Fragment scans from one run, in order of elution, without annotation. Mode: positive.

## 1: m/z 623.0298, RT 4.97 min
strong (>30%): 477.9893 540.0053 558.0167 623.0311
medium (5-30%): 123.0410 289.9431 290.9267 291.9376 331.9524 351.9594 393.9710 413.9774 415.9698 455.9842 457.9833 475.9951 541.0111
weak (<5%): 209.0783 267.1208 353.9576 373.9629 559.0182

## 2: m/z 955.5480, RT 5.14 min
strong (>30%): 300.1909 346.1748 360.1934 445.2443 542.2979 624.3713 841.4812
medium (5-30%): 120.0796 123.0398 197.1653 199.1079 225.1604 261.1232 301.1955 318.1833 397.2468 446.2483 457.2432 468.2795 482.2995 483.3025 539.3194 543.3024 625.3731 672.3727 756.4333 842.4875 912.5270

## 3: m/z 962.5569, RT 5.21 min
strong (>30%): 300.1920 346.1801 360.1914 397.2428 445.2449 446.2514 539.3188 542.2974 638.3879 841.4830
medium (5-30%): 97.0641 123.0815 169.0867 199.1068 277.1517 318.1810 334.1763 347.1749 361.1946 440.4148 457.2415 468.2804 482.2936 517.2640 528.2879 529.2767 624.3675 639.3917

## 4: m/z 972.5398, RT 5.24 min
strong (>30%): 334.1764 346.1757 445.2437 528.2808 638.3875
medium (5-30%): 199.1065 231.1477 259.1436 318.1827 335.1783 347.1801 360.1920 397.2440 431.2295 443.2276 446.2473 468.2813 516.2797 529.2849 539.3168 542.2982 587.3202 639.3945 756.4326 757.4413 841.4820 842.4852 912.5232

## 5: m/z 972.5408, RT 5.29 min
strong (>30%): 334.1760 346.1767 360.1933 445.2458 446.2493 542.2994 624.3741
medium (5-30%): 199.1063 231.1504 259.1436 261.1216 318.1819 335.1766 347.1795 361.1966 397.2455 457.2440 468.2807 516.2844 517.2877 539.3185 543.3006 587.3245 625.3744 756.4234 841.4844 842.4886 913.5321

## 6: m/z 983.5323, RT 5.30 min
strong (>30%): 334.1765 335.1795 346.1756 360.1931 445.2447 446.2488 542.3002 638.3865
medium (5-30%): 199.1075 231.1489 259.1443 261.1239 318.1813 347.1779 361.1947 397.2449 398.2467 447.2518 516.2844 517.2863 539.3178 543.2980 639.3936 640.3954 756.4262 757.4318 841.4838 842.4831

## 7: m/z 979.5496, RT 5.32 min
strong (>30%): 334.1765 346.1765 360.1922 445.2450 542.2983 638.3887
medium (5-30%): 199.1072 231.1494 259.1436 261.1230 318.1814 335.1794 347.1806 361.1952 397.2446 446.2482 457.2449 516.2818 517.2863 539.3184 543.3006 601.3342 639.3921 756.4282 841.4835 842.4855 875.4684 912.5224

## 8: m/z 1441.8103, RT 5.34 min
strong (>30%): 346.1773 445.2437 841.4765 1083.6432
medium (5-30%): 123.0795 161.0943 193.0913 312.1924 318.1812 397.2430 398.2431 446.2518 468.2848 539.3137 638.3858 639.3892 671.4058 756.4314 757.4253 842.4812 912.5179 913.5282 983.5427 984.5591 1082.6283 1084.6353
weak (<5%): 195.0999 200.1118

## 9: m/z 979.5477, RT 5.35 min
strong (>30%): 334.1764 346.1763 360.1911 445.2445 446.2489 542.2985 638.3881
medium (5-30%): 97.0640 123.0811 197.0832 199.1067 231.1480 261.1227 318.1797 327.2035 335.1799 347.1819 361.1908 397.2465 457.2412 516.2848 517.2883 539.3196 543.3021 639.3890 756.4299 841.4838 842.4778

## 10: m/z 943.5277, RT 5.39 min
strong (>30%): 277.1549 346.1760 445.2456
medium (5-30%): 84.0810 199.1085 278.1590 318.1811 347.1797 360.1905 397.2422 446.2503 457.2420 459.2604 468.2805 539.3196 542.3000 543.3018 624.3732 625.3748 672.3763 756.4272 841.4818 842.4791 912.5190
weak (<5%): 312.1943 361.1929 587.3254 757.4320

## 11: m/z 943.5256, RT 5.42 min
strong (>30%): 277.1534 346.1768 445.2460
medium (5-30%): 113.0601 123.0431 123.0793 137.0581 169.0816 181.0824 197.0766 199.1065 209.0720 223.0877 278.1542 295.1457 309.1638 360.1947 397.2457 398.2443 446.2481 471.2232 511.2507 527.2501 539.3214 542.2979 624.3665 625.3656 756.4312

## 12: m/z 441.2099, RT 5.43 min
strong (>30%): 95.0861 97.0632 111.0821 115.0753 121.0993 123.0405 123.0791 123.1156 137.0592 137.0945 138.0656 139.0383 139.0743 147.1149 179.0703 181.0809 193.0840 207.0978 223.0951 225.1112 237.1081 237.1458 251.0889 251.1260 255.1237 311.1479 409.1806 439.2303

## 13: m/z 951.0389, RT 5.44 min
strong (>30%): 277.1540 346.1761 445.2438 638.3871
medium (5-30%): 199.1071 278.1583 318.1819 347.1776 360.1923 397.2448 446.2478 459.2604 468.2816 539.3179 542.2966 601.3347 639.3929 756.4293 841.4844 842.4880 912.5188
weak (<5%): 261.1229 312.1911 361.1949 457.2447 543.2998 686.3859 913.5175

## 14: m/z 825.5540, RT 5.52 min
strong (>30%): 825.5526
medium (5-30%): 123.0413 123.0804 137.0953 139.0740 155.1052 165.0546 179.0699 181.0814 195.0961 197.0749 209.0776 237.1091 239.1226 251.1279 253.1050 255.1156 293.1663 297.1318 365.1604 369.1865 381.1844 395.2026 407.2048 481.2424 487.2556 499.2578 737.5054

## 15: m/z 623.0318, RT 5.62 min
strong (>30%): 540.0073 623.0329
medium (5-30%): 123.0413 123.0808 181.0826 235.1292 289.9439 323.1454 331.9533 351.9571 393.9701 413.9761 415.9741 455.9863 475.9925 477.9883 541.0092 558.0190 620.4449
weak (<5%): 237.1114 267.1209 269.9362 291.9395 329.9580 341.2653 349.9632 353.9595 478.9957

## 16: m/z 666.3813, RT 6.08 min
strong (>30%): 295.1530 407.2412 408.2425
medium (5-30%): 123.0414 137.0565 151.0713 154.0601 181.0843 193.0851 195.0987 209.0763 237.1083 266.1503 267.1248 280.1652 293.1368 296.1556 309.1662 311.1479 323.1445 337.1703 341.1565 351.1789 353.1540 365.1916 421.2599 423.2337 567.3196

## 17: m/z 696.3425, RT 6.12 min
strong (>30%): 123.0406 137.0559 223.0942 295.1521 407.2402 581.2452 637.3050 659.2878
medium (5-30%): 165.0888 177.0882 179.1044 181.0838 191.0679 193.0842 195.0990 221.1179 237.1102 293.1331 311.1464 323.1458 325.1659 369.3009 379.1780 379.2163 381.1868 421.2547 525.1749 582.2427

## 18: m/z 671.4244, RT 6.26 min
strong (>30%): 360.2138 407.2411 671.4257
medium (5-30%): 361.2169 408.2444
weak (<5%): 123.0402 137.0566 138.0649 151.0732 181.0838 183.0627 193.0844 195.0986 197.0779 209.0794 235.1317 237.1087 255.1186 279.1584 313.1621 329.1568 341.1555 381.1901 385.1786 409.2419 615.3576 616.3660 669.4151

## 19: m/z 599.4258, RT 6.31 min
strong (>30%): 230.1182 276.1224 302.1018 546.3044
medium (5-30%): 123.0404 179.0343 181.0840 183.0618 197.0784 209.0780 231.1201 232.1338 237.1099 295.1525 304.1175 320.1153 322.1279 323.1465 329.1567 332.1870 341.1576 376.1757 428.2426 472.2316 490.2427 502.3133 528.2930 547.3052

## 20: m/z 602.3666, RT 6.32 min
strong (>30%): 602.3668
medium (5-30%): 546.3054
weak (<5%): 123.0411 137.0556 181.0822 195.0990 197.0781 209.0814 237.0900 251.1077 255.1155 279.1024 279.1555 295.1172 295.1534 307.0981 329.1593 341.1561 353.1763 381.1688 428.2390 472.2311 490.2425 502.3138 528.2925 543.3785 547.3069 548.3138

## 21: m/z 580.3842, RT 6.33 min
strong (>30%): 230.1174 276.1240
medium (5-30%): 123.0422 179.0336 179.0675 193.0824 202.1222 206.0813 221.1139 223.0940 223.1428 228.1023 231.1189 232.1302 237.1086 246.1118 248.1272 249.1102 274.1082 277.1299 293.1336 294.1358 302.1032 311.1451 320.1138 322.1281 332.1877 376.1737

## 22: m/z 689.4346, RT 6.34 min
strong (>30%): 689.4343
medium (5-30%): 123.0409 137.0568 181.0828 193.0830 195.0986 209.0793 223.0943 237.1102 251.1072 255.1199 265.0869 279.1012 307.0973 311.1494 324.1230 325.1132 325.1811 329.1562 351.1552 353.1774 381.1745 387.1898 427.2560 472.2747 633.3676 686.4462 687.4874

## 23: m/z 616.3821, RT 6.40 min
strong (>30%): 616.3812
medium (5-30%): 123.0407 290.1405 329.1589 560.3176 562.3340
weak (<5%): 105.0328 123.0790 137.0565 181.0822 183.0633 195.0993 197.0807 209.0792 237.1081 244.1355 246.1514 255.1215 279.1545 293.1750 295.0973 308.1459 313.1627 336.1431 369.1703 488.2572 561.3236 563.3353

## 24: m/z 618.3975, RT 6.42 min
strong (>30%): 540.0065 616.3834 618.3970
medium (5-30%): 99.0460 105.0337 113.0584 123.0401 137.0558 197.0785 255.1220 267.1023 279.1574 295.0975 296.0968 311.1461 325.1242 329.1563 369.1704 393.9691 413.9744 415.9750 455.9886 477.9868 558.0161 560.3192 561.3191 562.3326 615.4533

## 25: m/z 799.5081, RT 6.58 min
strong (>30%): 799.5081
medium (5-30%): 279.1565 407.2401 408.2424 488.2988 489.3002 663.4097 664.4124
weak (<5%): 91.0394 123.0397 151.0730 181.0851 184.0728 195.0985 197.0757 219.1227 223.0944 237.1093 251.1286 253.1039 266.1475 267.1240 280.1608 351.1787 360.2151 409.2448 441.2083 665.4174

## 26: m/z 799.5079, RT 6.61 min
strong (>30%): 407.2402 488.2992 799.5089
medium (5-30%): 123.0408 408.2443 489.3032 663.4096 664.4055
weak (<5%): 123.0794 137.0571 138.0639 151.0739 181.0828 184.0723 197.0776 209.0772 219.1207 223.0920 237.1109 251.1245 255.1220 311.1470 351.1738 409.2460 425.2149 429.2007 504.2775 578.3555

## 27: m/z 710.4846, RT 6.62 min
strong (>30%): 284.1278 286.1435 302.1386 330.1336 348.1445 358.1285 376.1393 386.1969 404.2068
medium (5-30%): 256.1327 258.1473 260.1283 276.1601 285.1318 303.1412 304.1550 312.1229 314.1375 331.1367 332.1483 349.1481 358.2011 366.1542 377.1431 387.1997 394.1498 450.2120 506.2741

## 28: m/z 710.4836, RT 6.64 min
strong (>30%): 284.1277 286.1433 302.1387 330.1338 348.1441 358.1288 374.1226 376.1392 386.1960 394.1502
medium (5-30%): 179.0336 256.1330 260.1281 285.1310 303.1413 304.1546 312.1227 314.1382 331.1371 332.1483 349.1473 358.2014 377.1420 387.1992 404.2072 430.1857 450.2130 506.2760

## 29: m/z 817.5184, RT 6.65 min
strong (>30%): 817.5189
weak (<5%): 123.0406 123.0799 137.0564 181.0842 183.0611 195.0999 197.0774 209.0821 237.1071 251.1265 253.1078 255.1188 267.1160 309.1693 311.1489 325.1598 369.1850 385.1798 443.2318 455.2318 457.2044 457.2407 459.2166 645.4097 761.4557 814.5258 815.5596

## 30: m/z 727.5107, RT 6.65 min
strong (>30%): 386.1947 674.3878 675.3892 676.4016
medium (5-30%): 123.0405 181.0848 195.1027 255.1186 279.1563 284.1273 302.1393 328.1167 330.1329 346.1207 348.1444 358.1291 358.2017 374.1193 376.1379 385.1824 387.2033 404.2072 430.1806 460.2716 600.3160 602.3276 656.3758 724.4703

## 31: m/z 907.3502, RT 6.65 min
strong (>30%): 651.4086 907.3524
medium (5-30%): 123.0416 123.0793 137.0565 195.0979 209.0758 211.0909 251.1224 253.1012 255.1208 369.1878 407.2439 459.2209 488.3039 558.3768 649.3878 652.4135
weak (<5%): 121.1012 193.0821 197.0776 267.1225 455.2238 517.2386 563.3509 650.3978 904.5660 905.4547

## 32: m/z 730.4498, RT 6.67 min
strong (>30%): 730.4507
medium (5-30%): 674.3878
weak (<5%): 123.0421 137.0561 181.0847 195.0983 197.0791 209.0781 211.0937 223.0953 237.1079 255.1208 279.1572 295.1523 313.1627 329.1565 358.2043 367.1731 369.1879 376.1374 385.1836 387.2002 399.1953 427.2340 675.3865 676.3994 727.4845 728.4807

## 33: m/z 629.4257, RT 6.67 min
strong (>30%): 203.0702 221.0806 277.1439 305.1385 379.2131
medium (5-30%): 123.0406 137.0566 161.0587 175.0740 181.0811 193.0839 195.0991 223.0927 231.0692 237.1103 249.0758 249.1500 255.1214 263.1281 278.1499 284.1490 293.0666 295.1541 311.1440 323.1497 329.1556 341.1607 351.2161

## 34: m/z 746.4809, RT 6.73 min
strong (>30%): 744.4666 746.4819
weak (<5%): 453.1909 688.4045 689.4070 690.4196 691.4217

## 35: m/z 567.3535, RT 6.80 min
strong (>30%): 123.0416 202.1224 248.1285 266.1398
medium (5-30%): 121.0624 122.0963 137.0565 179.1038 181.0832 193.1227 195.0979 197.0791 209.0799 220.1328 221.1154 223.0929 230.1191 237.1089 249.1314 267.1177 267.1436 291.1183 295.1160 307.1509 323.1459 325.1602 460.2684 512.3763

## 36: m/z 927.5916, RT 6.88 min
strong (>30%): 927.5916
medium (5-30%): 219.1244 279.1564 407.2408 616.3820 617.3837
weak (<5%): 137.0582 151.0737 181.0831 195.0971 209.0778 237.1117 266.1482 267.1199 291.1454 347.2099 360.2169 408.2474 455.2279 488.2986 501.2190 535.3239 663.4053 664.4122 705.4361 706.4404 780.5096 925.6281

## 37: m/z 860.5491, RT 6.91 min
strong (>30%): 860.5495
medium (5-30%): 858.5345
weak (<5%): 804.4859 805.4867

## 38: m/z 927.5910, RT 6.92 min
strong (>30%): 927.5919
medium (5-30%): 123.0415 181.0828 266.1522 279.1575 407.2393 501.2213 616.3820 663.4099 706.4370
weak (<5%): 99.0432 137.0571 195.0984 209.0732 237.1122 251.1244 255.1199 269.1370 280.1580 325.1635 360.2173 385.1795 408.2480 455.2184 459.2206 471.2253 502.2220 705.4296

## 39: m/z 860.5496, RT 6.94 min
strong (>30%): 860.5495
medium (5-30%): 858.5337
weak (<5%): 802.4704 804.4857 805.4885

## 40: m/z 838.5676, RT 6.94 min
strong (>30%): 356.1495 384.1441 402.1551 448.1602 458.2175 514.2806
medium (5-30%): 310.1450 328.1533 338.1390 340.1527 357.1523 374.1597 385.1489 403.1582 412.2113 420.1652 421.1715 430.1518 440.2065 449.1658 459.2231 476.2280 504.2223 515.2814 532.2923 578.2963 588.3539 634.3600

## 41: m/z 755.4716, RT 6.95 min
strong (>30%): 755.4706
medium (5-30%): 319.0826 753.4554
weak (<5%): 123.0411 137.0573 181.0855 184.0723 195.0999 209.0790 223.0949 237.1107 255.0642 255.1216 257.0787 301.0695 303.0894 321.0959 331.1528 341.1601 347.0764 357.1358 375.1445 377.1619 393.1488 403.2121 421.1509 431.2094 699.4047

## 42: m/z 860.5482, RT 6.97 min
strong (>30%): 858.5340 860.5490
weak (<5%): 123.0392 415.1744 471.2374 527.3007 802.4703 804.4835

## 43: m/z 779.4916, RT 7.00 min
strong (>30%): 777.4766 779.4911
medium (5-30%): 721.4145
weak (<5%): 722.4182 723.4296

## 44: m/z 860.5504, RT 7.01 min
strong (>30%): 860.5490
medium (5-30%): 858.5333
weak (<5%): 123.0411 123.0792 137.0558 181.0896 195.0979 197.0786 209.0775 223.0935 237.1125 253.1417 255.1175 267.1208 293.1329 295.1498 325.1602 329.1588 403.1947 415.1789 441.2394 443.2281 471.2352 499.2546 527.3016 528.3069 804.4926 805.4961

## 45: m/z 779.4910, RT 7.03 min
strong (>30%): 779.4911
medium (5-30%): 777.4763
weak (<5%): 123.0415 137.0589 181.0854 209.0791 255.1187 279.1595 295.1477 425.2137 649.3555 650.3617 721.4183 722.4200 723.4258 724.4338 776.5180

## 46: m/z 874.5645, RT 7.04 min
strong (>30%): 872.5497 874.5636
weak (<5%): 816.4860 818.5051

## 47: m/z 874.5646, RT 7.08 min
strong (>30%): 872.5506 874.5644
medium (5-30%): 605.4029
weak (<5%): 123.0406 181.0837 195.0988 295.1547 311.1464 390.1908 415.1920 459.2196 812.5370 813.5515 816.4850 818.4946

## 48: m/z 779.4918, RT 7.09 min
strong (>30%): 776.5186 777.4800 779.4915
medium (5-30%): 122.0949 123.0400 137.0561 183.0621 184.0714 193.0847 195.0976 197.0801 207.0986 211.0962 223.0948 237.1106 255.1197 267.1220 277.1085 329.1578 351.1795 421.2199 437.2017 451.2637 775.5203
weak (<5%): 181.0814 253.1394 295.1101 371.1636

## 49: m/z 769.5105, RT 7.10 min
strong (>30%): 315.0869 333.0970 351.1078 379.1032 389.1606 445.2228
medium (5-30%): 181.0505 269.0799 287.0919 289.1076 305.1024 316.0909 317.1023 334.1008 335.1107 343.1542 352.1113 361.0919 361.1638 371.1485 380.1057 390.1635 407.1696 435.1660 446.2287 463.2325 519.2974 767.4747

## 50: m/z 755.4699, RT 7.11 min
strong (>30%): 755.4714
medium (5-30%): 123.0423 137.0554 181.0831 184.0744 195.0986 209.0798 237.1115 253.1055 753.4545
weak (<5%): 193.0813 223.0925 235.1297 251.1272 255.1236 267.1239 295.1485 323.1435 329.1555 341.1565 379.1776 381.1927 383.1697 385.1830 397.1820 425.2145 439.2261 699.4078

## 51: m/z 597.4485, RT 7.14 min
strong (>30%): 123.0404 181.0828 319.2236 597.4505
medium (5-30%): 121.0616 122.0960 137.0574 163.0722 179.0708 193.0825 195.0980 209.0803 237.1089 245.1570 251.1298 255.1246 273.1473 291.1609 293.1726 295.1536 309.1748 311.1443 313.1628 320.2276 323.1493 325.1605 329.1570 595.4581

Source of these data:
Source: Sarocladium implicatum
Acquired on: impact HD
Preparation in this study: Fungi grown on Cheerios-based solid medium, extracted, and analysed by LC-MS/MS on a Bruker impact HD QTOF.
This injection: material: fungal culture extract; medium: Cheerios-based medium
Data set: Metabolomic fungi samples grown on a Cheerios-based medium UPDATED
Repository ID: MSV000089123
